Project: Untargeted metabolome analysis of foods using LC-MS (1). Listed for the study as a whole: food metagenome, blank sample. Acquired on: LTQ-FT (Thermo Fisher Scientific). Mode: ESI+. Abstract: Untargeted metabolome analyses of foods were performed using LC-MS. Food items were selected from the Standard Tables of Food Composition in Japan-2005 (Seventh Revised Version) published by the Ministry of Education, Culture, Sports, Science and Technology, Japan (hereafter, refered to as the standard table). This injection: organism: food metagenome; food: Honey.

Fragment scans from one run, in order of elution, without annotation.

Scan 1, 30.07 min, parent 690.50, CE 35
strong (>30%): 528.2321 672.2898
medium (5-30%): 247.0512 258.3135 288.9397 392.2404 468.0745 509.2005 510.3394 529.6023 575.7429 600.0955 601.7022 636.6136 646.2453 649.1493 653.8766 654.5374

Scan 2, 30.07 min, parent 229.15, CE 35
strong (>30%): 115.9311
medium (5-30%): 85.9437 210.9759

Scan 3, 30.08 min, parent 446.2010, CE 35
strong (>30%): 428.2741
medium (5-30%): 266.1452 284.1971
weak (<5%): 410.1582 436.9035

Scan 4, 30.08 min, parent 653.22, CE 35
strong (>30%): 617.3925 634.7819 635.4139
medium (5-30%): 473.3334 491.1794 551.1405 599.3162 625.8955 639.0979
weak (<5%): 350.0063 418.3475 459.7100 493.4714 538.2999 569.3224 589.2383 644.9008

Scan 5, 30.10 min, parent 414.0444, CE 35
strong (>30%): 324.0815 395.8907
medium (5-30%): 293.9706 378.1084
weak (<5%): 251.2170 252.0925 306.0338

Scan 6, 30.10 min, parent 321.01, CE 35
strong (>30%): 253.0745 285.2032 302.9910 303.8831
medium (5-30%): 157.1731 182.0233 189.0389 208.0052 214.9424 231.1249 239.1837 243.1496 260.9700 268.0964 270.9276 275.0844 277.0417 313.3483

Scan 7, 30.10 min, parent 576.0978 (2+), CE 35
strong (>30%): 540.2104 557.4687 558.2746
medium (5-30%): 210.2265 330.2745 336.0113 396.1722 414.4056 434.2359 485.9411 487.3656 495.4727 507.1238 517.3862 527.9216 546.2195 556.1392 558.9012

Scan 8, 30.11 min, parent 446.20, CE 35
strong (>30%): 428.2231
medium (5-30%): 266.2174 284.1499
weak (<5%): 410.2703

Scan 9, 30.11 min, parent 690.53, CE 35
strong (>30%): 672.4178
medium (5-30%): 406.1234 510.5112 519.1747 520.1433 654.3898
weak (<5%): 539.8766

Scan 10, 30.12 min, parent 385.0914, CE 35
strong (>30%): 276.9700 294.9993 325.0093 349.0836 367.0199
medium (5-30%): 259.0486 265.1096
weak (<5%): 296.7775 306.9417 318.8317 355.1312 375.9538

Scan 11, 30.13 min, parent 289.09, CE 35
strong (>30%): 252.9899 271.0420
medium (5-30%): 127.0121 162.9095 168.9965 171.7900 193.0672 200.9446 211.2205 216.9659 223.0572 243.2094 244.2209 258.7832
weak (<5%): 144.8826 150.9948 261.0378 272.2128

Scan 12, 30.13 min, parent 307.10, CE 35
strong (>30%): 261.1115 289.0064
medium (5-30%): 144.9246 207.0587 211.0999 220.0099 229.0610 240.9982 253.0353 271.0578 278.9564 290.2303 298.7003
weak (<5%): 194.1789 297.7649

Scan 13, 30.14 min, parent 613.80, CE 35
strong (>30%): 334.1215 586.1322 595.3607 596.4083
medium (5-30%): 415.1053 448.3181 449.2554 451.2920 493.3770 494.3464 523.0662 560.5023 569.2692 581.6843

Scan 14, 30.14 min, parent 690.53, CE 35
strong (>30%): 672.1076
medium (5-30%): 367.3291 449.2465 484.1917 509.9883 549.0622 602.2767

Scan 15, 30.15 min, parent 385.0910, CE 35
strong (>30%): 276.9530 295.0234 325.0905 349.1196 366.9891
medium (5-30%): 259.0467 264.8949 306.8758 336.9433
weak (<5%): 276.3278 373.3638

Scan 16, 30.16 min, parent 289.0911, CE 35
strong (>30%): 126.9756 253.0154 271.0434 280.2765
medium (5-30%): 122.8317 145.0932 150.9577 169.0728 178.8796 201.0677 207.9745 211.0716 223.0565 225.0360 229.0060 235.0964 241.0295
weak (<5%): 247.8157

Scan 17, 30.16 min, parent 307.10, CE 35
strong (>30%): 261.1537 271.0310 288.9916
medium (5-30%): 144.9209 211.0467 221.0015 223.1871 229.0180 241.0680 252.9739 258.9670 279.0116
weak (<5%): 126.8333 243.2012 245.1417 289.7008 290.3171

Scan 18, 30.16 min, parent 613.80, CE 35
strong (>30%): 595.3153 596.2942
medium (5-30%): 386.2895 416.4059 422.4204 434.4883 451.1022 452.2789 488.3223 518.3155 523.1391 559.1876 569.2630 577.2147 578.4890 587.0823 605.1969
weak (<5%): 487.5111

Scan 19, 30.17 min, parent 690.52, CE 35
strong (>30%): 478.3868 599.9423 654.4551 672.4129 673.3524 679.1642
medium (5-30%): 420.3282 421.0357 510.0839 514.1832 527.0718 529.3912 539.6806 606.2163 620.3375 636.4962 660.3714
weak (<5%): 492.3699

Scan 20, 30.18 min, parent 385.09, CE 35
strong (>30%): 277.0318 294.8927 325.1044 349.0832 366.9628
medium (5-30%): 259.0553 373.1591 375.7383
weak (<5%): 265.0073 306.7967 318.6663 336.8834

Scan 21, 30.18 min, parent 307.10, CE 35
strong (>30%): 289.1495
medium (5-30%): 144.9894 194.0324 217.0191 235.1024 240.9468 243.0156 247.0999 258.9887 261.0638 271.1324 279.0152 299.1969
weak (<5%): 210.1346 222.7973 253.1191

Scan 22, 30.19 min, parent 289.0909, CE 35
strong (>30%): 126.8816 271.1281 280.0566
medium (5-30%): 145.0625 200.0341 217.0924 225.0144 243.1589 253.0873 258.1642 261.1870
weak (<5%): 156.9283 171.0235 187.0424 208.0793 210.9410 223.0499 245.1730

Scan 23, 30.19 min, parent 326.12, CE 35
strong (>30%): 269.1895 289.9513 308.0771
medium (5-30%): 211.0038 213.1683 260.1373 268.3131 270.2070 272.0813 280.2087 289.2620 290.8881
weak (<5%): 163.0893 164.0642 179.1170 207.1968 233.1992 298.1689

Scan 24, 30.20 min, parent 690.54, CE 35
strong (>30%): 509.9249 600.3653 654.2354 672.4465
medium (5-30%): 293.3047 310.1522 409.2790 438.3889 457.4340 492.4971 519.8295 529.2779 543.2565 624.1878 631.6628 662.2635
weak (<5%): 348.3506 528.3691

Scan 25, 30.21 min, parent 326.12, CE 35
strong (>30%): 269.2867 289.8879 308.2377
medium (5-30%): 146.0462 187.2350 203.0742 205.1176 211.1560 213.0182 232.9497 253.8432 259.8376 270.1039 272.1295 291.0044 305.0987 308.9706 317.1813

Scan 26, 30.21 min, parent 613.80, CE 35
strong (>30%): 590.2790 595.3612 596.2584
medium (5-30%): 323.2442 383.4681 433.1192 451.7280 452.6843 494.0762 496.3755 524.3011 540.4089 550.4316 558.4068 569.2071 577.0367 578.5223 586.2796

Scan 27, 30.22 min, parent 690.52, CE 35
strong (>30%): 350.1601 455.2898 510.6999 527.4128 528.1767 542.3981 635.9193 636.9326 672.0436 672.7686 673.5861
medium (5-30%): 383.0530 484.8552 492.2935 506.5520 520.1581 629.9190 654.0070

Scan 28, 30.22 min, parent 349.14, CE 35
strong (>30%): 331.1723
medium (5-30%): 216.9921
weak (<5%): 316.8298

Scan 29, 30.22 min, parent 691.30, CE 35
strong (>30%): 673.4710
medium (5-30%): 511.3924 528.3113 529.3433 567.0516 567.8174 583.3940 607.0264 619.9619 634.1340 655.2409 661.9849 662.9958 664.1691 672.6718 676.9631
weak (<5%): 493.5399 657.8809

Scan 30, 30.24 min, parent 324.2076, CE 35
strong (>30%): 268.1366
medium (5-30%): 178.1382 203.1953 206.1776 306.1374
weak (<5%): 185.0312 280.2300 288.2958
